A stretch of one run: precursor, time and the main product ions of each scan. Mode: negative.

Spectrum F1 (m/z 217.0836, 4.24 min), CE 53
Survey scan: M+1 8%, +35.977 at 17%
dominant (> 50 %):
101.073 91.992 113.074 107.951
intermediate (15–50 %):
76.046 52.958

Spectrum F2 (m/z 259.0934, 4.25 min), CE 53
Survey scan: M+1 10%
dominant (> 50 %):
91.993 129.105 91.988 216.050

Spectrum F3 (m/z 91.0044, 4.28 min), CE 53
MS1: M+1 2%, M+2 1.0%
dominant (> 50 %):
58.070 87.537 85.027

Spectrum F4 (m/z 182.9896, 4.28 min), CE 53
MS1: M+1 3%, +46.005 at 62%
dominant (> 50 %):
68.996
intermediate (15–50 %):
112.987

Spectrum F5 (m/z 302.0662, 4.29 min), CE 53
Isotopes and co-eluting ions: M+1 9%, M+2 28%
dominant (> 50 %):
91.991 154.162 270.729 268.766 267.189

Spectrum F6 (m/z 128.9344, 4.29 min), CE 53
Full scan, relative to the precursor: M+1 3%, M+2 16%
dominant (> 50 %):
84.944
intermediate (15–50 %):
91.989 87.882 91.995
minor (≤ 15 %):
69.053 75.093 65.972

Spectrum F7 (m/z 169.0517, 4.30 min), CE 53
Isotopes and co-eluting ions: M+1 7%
dominant (> 50 %):
91.991
intermediate (15–50 %):
129.834 83.015 79.996 60.078

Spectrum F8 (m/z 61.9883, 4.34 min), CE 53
dominant (> 50 %):
61.988

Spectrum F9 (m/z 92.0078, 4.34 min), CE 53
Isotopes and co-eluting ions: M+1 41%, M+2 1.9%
dominant (> 50 %):
56.151 60.964 63.459

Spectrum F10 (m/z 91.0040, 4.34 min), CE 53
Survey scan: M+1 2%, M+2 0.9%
dominant (> 50 %):
60.078 56.127 53.965 55.851

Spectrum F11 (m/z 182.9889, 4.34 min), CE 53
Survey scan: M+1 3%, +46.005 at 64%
dominant (> 50 %):
68.996
intermediate (15–50 %):
112.987

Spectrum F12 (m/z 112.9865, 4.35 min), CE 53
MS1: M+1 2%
dominant (> 50 %):
68.996
minor (≤ 15 %):
112.987

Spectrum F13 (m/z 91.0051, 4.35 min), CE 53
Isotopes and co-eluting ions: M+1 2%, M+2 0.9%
dominant (> 50 %):
74.425 50.189 62.285 71.460 53.405 65.142 50.922

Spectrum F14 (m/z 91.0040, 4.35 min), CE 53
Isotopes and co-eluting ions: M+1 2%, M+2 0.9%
dominant (> 50 %):
53.603

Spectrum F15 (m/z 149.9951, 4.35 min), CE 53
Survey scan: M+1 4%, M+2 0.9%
dominant (> 50 %):
149.996 106.007
intermediate (15–50 %):
83.102 112.900

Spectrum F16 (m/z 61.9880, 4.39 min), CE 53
dominant (> 50 %):
61.988

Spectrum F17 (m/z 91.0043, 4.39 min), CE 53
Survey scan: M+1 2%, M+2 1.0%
dominant (> 50 %):
64.337 54.673

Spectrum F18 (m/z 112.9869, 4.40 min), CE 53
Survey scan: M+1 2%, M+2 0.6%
dominant (> 50 %):
68.996
minor (≤ 15 %):
112.987

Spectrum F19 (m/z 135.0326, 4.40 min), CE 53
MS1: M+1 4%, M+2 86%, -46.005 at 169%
dominant (> 50 %):
92.026 135.033 65.015
intermediate (15–50 %):
66.010
minor (≤ 15 %):
106.030 133.017 99.927 89.025 91.994 69.082 92.081

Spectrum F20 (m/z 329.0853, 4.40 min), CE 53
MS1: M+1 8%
dominant (> 50 %):
61.988
minor (≤ 15 %):
298.937 51.018 53.962

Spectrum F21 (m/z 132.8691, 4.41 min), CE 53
dominant (> 50 %):
132.869 68.996
intermediate (15–50 %):
112.987 115.005 71.014
minor (≤ 15 %):
64.904 79.873 65.965

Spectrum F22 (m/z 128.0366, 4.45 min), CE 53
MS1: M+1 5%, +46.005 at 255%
dominant (> 50 %):
128.037
intermediate (15–50 %):
91.989
minor (≤ 15 %):
71.088 68.015 62.908

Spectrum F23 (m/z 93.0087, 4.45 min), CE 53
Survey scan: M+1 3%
dominant (> 50 %):
65.015 93.010 64.007
intermediate (15–50 %):
65.999 52.896

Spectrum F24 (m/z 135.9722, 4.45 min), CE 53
dominant (> 50 %):
93.030
intermediate (15–50 %):
135.972 65.015 66.018 92.026 93.024 91.993
minor (≤ 15 %):
91.988

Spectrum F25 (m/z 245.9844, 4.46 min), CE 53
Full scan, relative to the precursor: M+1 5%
dominant (> 50 %):
61.988
minor (≤ 15 %):
148.910 103.847 93.868

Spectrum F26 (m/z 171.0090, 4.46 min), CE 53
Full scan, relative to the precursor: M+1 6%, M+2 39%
dominant (> 50 %):
92.026 135.033
intermediate (15–50 %):
91.988 91.995 65.015 93.926
minor (≤ 15 %):
60.920 87.958

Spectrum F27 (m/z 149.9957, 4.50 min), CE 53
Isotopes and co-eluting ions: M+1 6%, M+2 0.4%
dominant (> 50 %):
106.006 149.996 91.990
intermediate (15–50 %):
78.120 120.493 69.759 50.461 80.392 71.487 78.139 61.347

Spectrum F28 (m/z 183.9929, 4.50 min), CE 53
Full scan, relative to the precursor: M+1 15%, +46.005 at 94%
dominant (> 50 %):
68.996
intermediate (15–50 %):
69.999 113.991
minor (≤ 15 %):
112.987 91.993 140.824 63.890

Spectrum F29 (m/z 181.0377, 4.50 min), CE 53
dominant (> 50 %):
92.026 135.033 76.971 79.958
intermediate (15–50 %):
120.962 65.015
minor (≤ 15 %):
80.966 162.972 66.010 50.977

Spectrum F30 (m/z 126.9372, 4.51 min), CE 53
dominant (> 50 %):
82.947
minor (≤ 15 %):
85.894 83.489 119.203 67.422 85.784 55.612

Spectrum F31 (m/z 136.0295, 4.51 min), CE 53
dominant (> 50 %):
93.030
intermediate (15–50 %):
92.026 65.015 66.018 93.023
minor (≤ 15 %):
66.010 67.013 67.007 91.991 134.021 80.031

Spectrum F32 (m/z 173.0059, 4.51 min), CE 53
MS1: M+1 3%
dominant (> 50 %):
92.026 135.033 91.992
intermediate (15–50 %):
65.015

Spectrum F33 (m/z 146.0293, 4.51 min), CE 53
dominant (> 50 %):
91.992 122.378
intermediate (15–50 %):
134.123 73.137 128.944 66.585 92.427 62.844

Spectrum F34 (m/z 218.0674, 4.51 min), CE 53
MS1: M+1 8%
dominant (> 50 %):
96.181 91.993 93.473 205.421 64.039 191.039 55.647 51.722

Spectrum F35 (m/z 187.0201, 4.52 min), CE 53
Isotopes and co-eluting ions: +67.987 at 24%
dominant (> 50 %):
91.992 163.205 162.606 147.028 77.444

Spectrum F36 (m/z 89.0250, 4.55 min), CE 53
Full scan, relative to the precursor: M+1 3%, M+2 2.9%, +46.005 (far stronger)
dominant (> 50 %):
89.025
minor (≤ 15 %):
81.632 74.974 66.091

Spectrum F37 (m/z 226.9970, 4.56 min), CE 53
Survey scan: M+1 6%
dominant (> 50 %):
112.989
intermediate (15–50 %):
91.992 71.014 87.010 166.969 73.911 101.024 183.842 68.934

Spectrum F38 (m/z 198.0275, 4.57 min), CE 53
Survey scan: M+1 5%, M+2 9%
dominant (> 50 %):
61.988
intermediate (15–50 %):
91.991
minor (≤ 15 %):
102.293 78.395 118.413 56.948 58.177 76.788 67.106

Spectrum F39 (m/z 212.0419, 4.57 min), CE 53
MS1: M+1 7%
dominant (> 50 %):
61.988
minor (≤ 15 %):
57.592 52.390

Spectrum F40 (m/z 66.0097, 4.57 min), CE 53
dominant (> 50 %):
66.010
minor (≤ 15 %):
56.724 58.684 53.392 57.398 51.587 52.766

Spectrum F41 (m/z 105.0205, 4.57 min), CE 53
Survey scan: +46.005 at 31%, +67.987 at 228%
dominant (> 50 %):
105.020 72.993
intermediate (15–50 %):
91.992 75.009

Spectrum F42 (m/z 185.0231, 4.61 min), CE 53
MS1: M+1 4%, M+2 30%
dominant (> 50 %):
68.996
intermediate (15–50 %):
160.460 96.552 52.353

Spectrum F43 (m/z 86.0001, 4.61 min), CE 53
dominant (> 50 %):
86.000
minor (≤ 15 %):
74.031 62.614

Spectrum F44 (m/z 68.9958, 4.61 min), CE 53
dominant (> 50 %):
60.766 61.836

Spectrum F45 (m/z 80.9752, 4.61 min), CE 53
dominant (> 50 %):
71.633

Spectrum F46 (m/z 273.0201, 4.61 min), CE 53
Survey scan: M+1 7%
dominant (> 50 %):
68.996
intermediate (15–50 %):
112.987 89.025 91.991
minor (≤ 15 %):
88.104 117.137 88.031 179.889 88.935

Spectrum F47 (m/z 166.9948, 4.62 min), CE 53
dominant (> 50 %):
68.996
intermediate (15–50 %):
154.860 83.498 60.457 87.300 74.148

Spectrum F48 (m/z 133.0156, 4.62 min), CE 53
dominant (> 50 %):
68.996
intermediate (15–50 %):
115.005
minor (≤ 15 %):
112.987 128.026 91.990 133.016 87.982 113.839 51.937

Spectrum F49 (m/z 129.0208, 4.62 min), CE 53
dominant (> 50 %):
84.944 91.994
intermediate (15–50 %):
91.988 82.619 78.610 69.249 88.776 91.465

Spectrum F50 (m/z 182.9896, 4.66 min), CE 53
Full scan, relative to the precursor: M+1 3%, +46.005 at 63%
dominant (> 50 %):
68.996
intermediate (15–50 %):
112.987

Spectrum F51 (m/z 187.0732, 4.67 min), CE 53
dominant (> 50 %):
58.030
intermediate (15–50 %):
125.073 91.994
minor (≤ 15 %):
121.157

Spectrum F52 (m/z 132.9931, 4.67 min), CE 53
dominant (> 50 %):
68.996
intermediate (15–50 %):
91.994 91.987
minor (≤ 15 %):
115.006 112.987 60.012

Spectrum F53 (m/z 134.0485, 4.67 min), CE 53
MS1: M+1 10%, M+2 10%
dominant (> 50 %):
134.048
intermediate (15–50 %):
107.038 92.026 131.927

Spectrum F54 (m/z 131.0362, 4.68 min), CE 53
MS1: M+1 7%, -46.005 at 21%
dominant (> 50 %):
91.993 56.460 50.484

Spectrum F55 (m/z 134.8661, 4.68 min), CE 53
dominant (> 50 %):
92.026
intermediate (15–50 %):
65.015 66.010
minor (≤ 15 %):
134.867 106.030 133.017 64.007 107.038 93.010 68.026

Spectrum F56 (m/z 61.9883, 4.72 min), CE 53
dominant (> 50 %):
61.988

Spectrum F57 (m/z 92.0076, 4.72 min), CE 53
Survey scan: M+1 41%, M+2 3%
dominant (> 50 %):
79.364 74.400 65.022

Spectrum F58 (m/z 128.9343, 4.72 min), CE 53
dominant (> 50 %):
84.944
intermediate (15–50 %):
91.991 97.778 94.982
minor (≤ 15 %):
78.475 87.683 56.525 51.365 78.527 70.538

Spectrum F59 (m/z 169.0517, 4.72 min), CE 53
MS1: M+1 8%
dominant (> 50 %):
91.992 85.030 83.015 77.989 67.032

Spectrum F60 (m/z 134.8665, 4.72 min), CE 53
dominant (> 50 %):
92.026
intermediate (15–50 %):
65.015 66.010
minor (≤ 15 %):
134.867 133.017 106.030 91.991 99.927 64.007 68.026 74.938

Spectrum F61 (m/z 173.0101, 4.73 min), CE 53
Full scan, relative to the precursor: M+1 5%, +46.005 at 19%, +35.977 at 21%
dominant (> 50 %):
135.032 119.072 120.871 85.030 73.912 60.991

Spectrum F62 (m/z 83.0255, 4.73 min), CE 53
dominant (> 50 %):
83.026
intermediate (15–50 %):
63.396

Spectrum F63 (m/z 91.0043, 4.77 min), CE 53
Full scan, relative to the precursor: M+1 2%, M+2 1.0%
dominant (> 50 %):
79.137 88.328 80.195 84.054 52.146 57.449

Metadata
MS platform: Thermo Q Exactive Orbitrap
Run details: run type: pooled QC; sample source: Quality Control; chromatography: HILIC; Merck SeQuant ZIC-HILIC (150 x 2.1 mm, 5 µm); treatment group: Quality Control; material: Duodenum
Project: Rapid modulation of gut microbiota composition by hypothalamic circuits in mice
